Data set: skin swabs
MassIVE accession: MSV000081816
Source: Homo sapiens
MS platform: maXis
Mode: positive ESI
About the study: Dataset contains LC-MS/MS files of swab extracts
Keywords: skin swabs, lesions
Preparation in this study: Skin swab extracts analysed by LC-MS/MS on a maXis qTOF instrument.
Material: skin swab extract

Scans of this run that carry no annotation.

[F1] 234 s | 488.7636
Tall [over 50%]:
193.048 237.082
Medium [15 to 50%]:
120.046 149.025 177.113 178.086 193.070 194.055 225.092 238.077 247.153 253.053 281.098 291.184

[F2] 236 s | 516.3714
Tall [over 50%]:
237.081
Medium [15 to 50%]:
133.086 149.063 171.063 175.130 193.028 193.052 243.135 311.145 313.028 413.936 469.756 499.345 516.369

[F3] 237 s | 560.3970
Tall [over 50%]:
560.401
Medium [15 to 50%]:
89.061 102.069 119.069 133.083 147.100 221.138 293.202 332.145 462.334 543.370 543.401 557.341 558.373

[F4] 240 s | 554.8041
Tall [over 50%]:
177.114 193.049 237.078
Medium [15 to 50%]:
133.087 151.068 178.118 194.048 219.124 228.122 235.120 238.079 265.160 347.182 431.899

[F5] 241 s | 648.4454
Tall [over 50%]:
648.451
Medium [15 to 50%]:
89.062 100.951 114.059 318.041 323.869 390.181 416.244 457.122 502.796 526.314 601.396 639.387 646.444

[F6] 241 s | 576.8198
Tall [over 50%]:
103.074 193.050 574.377
Medium [15 to 50%]:
87.047 89.061 133.085 237.089 262.111 281.108 325.138 332.137 521.339 559.246 575.275

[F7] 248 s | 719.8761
Tall [over 50%]:
193.050 237.073
Medium [15 to 50%]:
133.085 177.110 194.053 240.102 297.126 520.812 716.312 717.411 717.922
Short [up to 15%]:
375.694 456.731 494.968

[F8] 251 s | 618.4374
Tall [over 50%]:
104.083 133.088 169.117 240.110 289.951 321.224 601.419
Medium [15 to 50%]:
147.100 191.131 312.008 337.235 442.861 615.398 616.433

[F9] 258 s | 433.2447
Tall [over 50%]:
227.129 228.120
Medium [15 to 50%]:
103.074 107.088 133.086 144.099 171.102 177.117 191.129 245.141 361.162 415.235 430.760 431.202

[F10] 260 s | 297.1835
Tall [over 50%]:
297.185
Medium [15 to 50%]:
115.097 131.931 145.101 195.119 211.148 219.788 239.243 240.239 247.737 251.185 257.248 269.182 283.159

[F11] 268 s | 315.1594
Tall [over 50%]:
253.199 271.214
Medium [15 to 50%]:
123.123 144.995 161.133 165.070 209.112 211.145 215.139 221.037 228.116 276.006 281.195 281.235

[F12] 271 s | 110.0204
Tall [over 50%]:
98.513
Medium [15 to 50%]:
90.526 98.010 110.021
Short [up to 15%]:
99.464

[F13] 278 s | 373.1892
Tall [over 50%]:
173.083 371.197 371.239
Medium [15 to 50%]:
111.043 140.066 155.069 183.173 279.235 287.191 298.236 328.267 328.983 329.228 355.278

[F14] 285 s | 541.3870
Tall [over 50%]:
117.092 175.135 177.116 210.110 291.217
Medium [15 to 50%]:
89.059 133.085 154.063 176.135 194.048 221.138 298.051 507.463 538.434

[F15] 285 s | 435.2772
Tall [over 50%]:
228.129
Medium [15 to 50%]:
89.056 90.093 148.110 151.119 166.142 191.125 220.215 221.137 239.181 354.780 357.213 370.271 397.160

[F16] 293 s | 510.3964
Tall [over 50%]:
510.400
Medium [15 to 50%]:
242.248 508.387
Short [up to 15%]:
131.070 161.124 243.123 286.274 374.319 386.321 429.157 469.033 486.196 507.834 507.855

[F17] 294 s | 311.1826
Tall [over 50%]:
209.113 237.111 255.120 311.182
Medium [15 to 50%]:
194.090 210.118 238.123 256.135 269.015 269.153 273.181 293.182
Short [up to 15%]:
231.189 309.216

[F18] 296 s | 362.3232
Tall [over 50%]:
212.238 362.320
Medium [15 to 50%]:
134.112 173.152 183.168 201.068 203.182 211.947 249.116 299.205 303.096 318.121 342.702 345.223

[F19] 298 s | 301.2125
Tall [over 50%]:
255.210
Medium [15 to 50%]:
107.086 109.104 147.114 173.131 213.159 237.184 245.155 246.158 249.842 258.253 259.176 282.165 299.190

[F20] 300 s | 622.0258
Tall [over 50%]:
622.028
Short [up to 15%]:
133.085 177.117 206.059 290.931 311.960 331.950 351.975 405.496 419.241 455.994 558.018 580.255 597.257

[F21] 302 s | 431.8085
Tall [over 50%]:
228.116
Medium [15 to 50%]:
115.074 117.071 153.059 154.985 200.157 230.207 231.179 322.344 329.179 335.235 422.260 430.248 430.292

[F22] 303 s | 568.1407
Tall [over 50%]:
102.070 124.080 133.090 149.023 177.126 193.050 194.068 228.123 230.264 330.260 335.657 534.110 548.356 566.358

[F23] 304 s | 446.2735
Tall [over 50%]:
429.118
Medium [15 to 50%]:
341.073 385.089 430.120 444.238 446.274
Short [up to 15%]:
103.083 149.024 193.047 194.059 297.143 357.190 386.084 429.195

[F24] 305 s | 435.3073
Tall [over 50%]:
228.119 417.303 418.306
Medium [15 to 50%]:
101.062 121.104 147.117 171.141 173.132 177.111 251.186 255.253 373.200 381.285 399.282

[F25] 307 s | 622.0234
Tall [over 50%]:
622.027
Short [up to 15%]:
167.103 247.938 253.088 263.182 310.930 331.952 349.964 351.953 393.980 423.659 480.184 540.017 619.373

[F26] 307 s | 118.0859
Tall [over 50%]:
118.085
Medium [15 to 50%]:
118.115
Short [up to 15%]:
117.147

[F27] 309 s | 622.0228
Tall [over 50%]:
622.031
Short [up to 15%]:
101.062 103.080 125.988 133.085 171.143 177.110 358.138 393.975 455.958 540.016 558.010 619.407 620.422

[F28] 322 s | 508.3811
Tall [over 50%]:
358.294 402.324 508.387
Medium [15 to 50%]:
85.067 226.216 232.052 301.179 314.265 315.267 323.160 358.255 359.397 447.353 490.393

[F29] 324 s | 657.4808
Tall [over 50%]:
490.369 640.463
Medium [15 to 50%]:
175.133 177.115 193.053 265.168 358.294 359.222 402.322 446.352 491.382 516.346 534.416 641.460

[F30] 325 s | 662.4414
Tall [over 50%]:
128.029 133.084 193.054 203.105 206.052 247.161 302.222 311.123 331.229 359.210 375.213 409.170 551.310 563.353

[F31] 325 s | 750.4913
Tall [over 50%]:
750.499
Medium [15 to 50%]:
351.141
Short [up to 15%]:
133.088 181.125 215.103 237.071 239.141 240.098 269.164 301.199 313.125 470.180 689.273 748.527

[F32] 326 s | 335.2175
Tall [over 50%]:
120.957 243.217 253.197 271.204 301.212 319.225 333.199 335.214
Medium [15 to 50%]:
153.094 179.101 273.232 291.236 307.236 318.213

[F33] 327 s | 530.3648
Tall [over 50%]:
530.363
Short [up to 15%]:
133.090 155.098 177.107 206.823 219.119 228.229 254.248 268.800 333.257 341.135 437.998 527.848 528.747

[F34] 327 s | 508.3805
Tall [over 50%]:
226.217
Medium [15 to 50%]:
97.062 99.043 147.101 179.127 285.166 326.216 459.297
Short [up to 15%]:
193.051 319.237 335.231 336.226 380.166 464.380

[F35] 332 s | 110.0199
Tall [over 50%]:
98.513 110.022
Medium [15 to 50%]:
89.508 90.008 90.508

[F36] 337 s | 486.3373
Tall [over 50%]:
486.338
Short [up to 15%]:
167.111 228.121 235.155 246.140 283.175 301.136 329.696 345.231 410.184 439.318 451.319 467.349 484.390

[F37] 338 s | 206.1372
Tall [over 50%]:
103.078 170.113 188.127
Medium [15 to 50%]:
149.060 164.943 171.116

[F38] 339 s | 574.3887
Tall [over 50%]:
574.387
Short [up to 15%]:
87.045 138.033 178.114 181.084 199.125 239.146 265.169 371.227 383.272 405.220 529.327 530.963 572.432

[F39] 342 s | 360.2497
Tall [over 50%]:
255.242 256.224 315.199 318.298
Medium [15 to 50%]:
113.058 133.067 187.116 201.167 254.867 284.258 295.110 320.221 328.708 358.287

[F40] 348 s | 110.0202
Tall [over 50%]:
110.019
Medium [15 to 50%]:
99.022 108.019

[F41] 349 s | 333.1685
Tall [over 50%]:
161.140 253.216 293.686 317.210
Medium [15 to 50%]:
135.115 152.068 244.224 254.220 269.111 271.178 271.244 272.184 299.223 331.181

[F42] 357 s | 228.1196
Tall [over 50%]:
191.142
Medium [15 to 50%]:
163.143 204.999
Short [up to 15%]:
79.926 116.973

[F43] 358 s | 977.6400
Tall [over 50%]:
341.209
Medium [15 to 50%]:
342.212 659.425 660.432
Short [up to 15%]:
338.269 339.273 343.221 363.194 382.241

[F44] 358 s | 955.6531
Tall [over 50%]:
319.225 341.208
Medium [15 to 50%]:
301.211 342.214 371.207 456.340 459.245 636.268 637.437 638.439 659.423 660.435 836.446 953.045

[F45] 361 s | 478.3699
Tall [over 50%]:
240.232 478.374
Medium [15 to 50%]:
241.234
Short [up to 15%]:
212.236 434.346 435.344

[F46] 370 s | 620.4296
Tall [over 50%]:
133.087 277.215 321.242 617.428 618.416
Medium [15 to 50%]:
196.133 343.227 373.966 399.265 411.980 472.361 561.399 603.392 615.400

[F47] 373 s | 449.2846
Tall [over 50%]:
80.057 109.105 131.110 147.106 155.074 191.125 201.169 257.228 351.693 360.160 373.227 387.327 393.126 426.211

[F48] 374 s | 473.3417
Tall [over 50%]:
473.346
Medium [15 to 50%]:
227.202
Short [up to 15%]:
228.205 259.167 295.208 346.216 349.180 366.257 421.308 425.349 437.334 455.359 470.313 471.348

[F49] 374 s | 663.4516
Tall [over 50%]:
325.213 343.224
Medium [15 to 50%]:
344.228 663.457
Short [up to 15%]:
326.221 341.215 345.231 366.240 384.253 385.248 661.395

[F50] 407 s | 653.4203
Tall [over 50%]:
653.423
Short [up to 15%]:
199.101 229.096 243.233 317.208 323.098 372.189 469.307 495.261 553.293 554.315 575.412 629.436 651.437

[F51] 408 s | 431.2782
Tall [over 50%]:
133.088 431.277
Medium [15 to 50%]:
89.061 177.113 228.123 292.191 329.178 371.249 379.128 397.312 414.314
Short [up to 15%]:
271.152 409.140 413.295

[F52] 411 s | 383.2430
Tall [over 50%]:
107.071
Medium [15 to 50%]:
187.027 381.324
Short [up to 15%]:
90.065 95.086 109.071 111.042 148.098 253.126 303.290 306.988 347.287 365.245 381.196

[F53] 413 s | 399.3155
Tall [over 50%]:
175.147 205.160 381.316
Medium [15 to 50%]:
95.085 147.109 159.115 175.110 177.159 185.054 185.138 191.141 206.166 219.174 382.318

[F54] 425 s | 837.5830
Tall [over 50%]:
837.591
Short [up to 15%]:
189.161 230.225 393.217 515.243 542.166 680.346 701.197 754.492 769.527 833.640 834.656 835.565 835.653

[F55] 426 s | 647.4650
Tall [over 50%]:
647.468
Short [up to 15%]:
103.073 240.230 258.098 320.782 322.187 384.229 416.232 524.275 561.307 586.542 635.840 645.410 645.462

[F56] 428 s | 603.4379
Tall [over 50%]:
603.441
Short [up to 15%]:
133.084 133.100 243.098 263.104 266.205 273.246 328.138 428.225 445.185 457.352 483.360 521.304 523.352

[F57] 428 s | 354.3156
Tall [over 50%]:
354.317
Medium [15 to 50%]:
99.063 313.296 331.300
Short [up to 15%]:
113.078 127.094 166.095 188.125 193.085 195.101 228.129 243.226 295.283 314.288

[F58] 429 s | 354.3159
Tall [over 50%]:
354.317
Medium [15 to 50%]:
313.291 331.308 332.303
Short [up to 15%]:
89.042 99.064 101.030 153.162 227.212 231.095 293.240 335.225 337.238 352.117

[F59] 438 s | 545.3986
Tall [over 50%]:
545.400
Short [up to 15%]:
90.063 143.109 185.146 250.186 263.042 272.197 279.703 345.193 375.175 429.303 487.296 488.300 543.415

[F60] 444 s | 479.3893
Tall [over 50%]:
283.172 479.387
Medium [15 to 50%]:
89.912 98.984 135.926 177.112 189.166 191.128 260.249 327.087 342.081 345.114 419.211 445.212
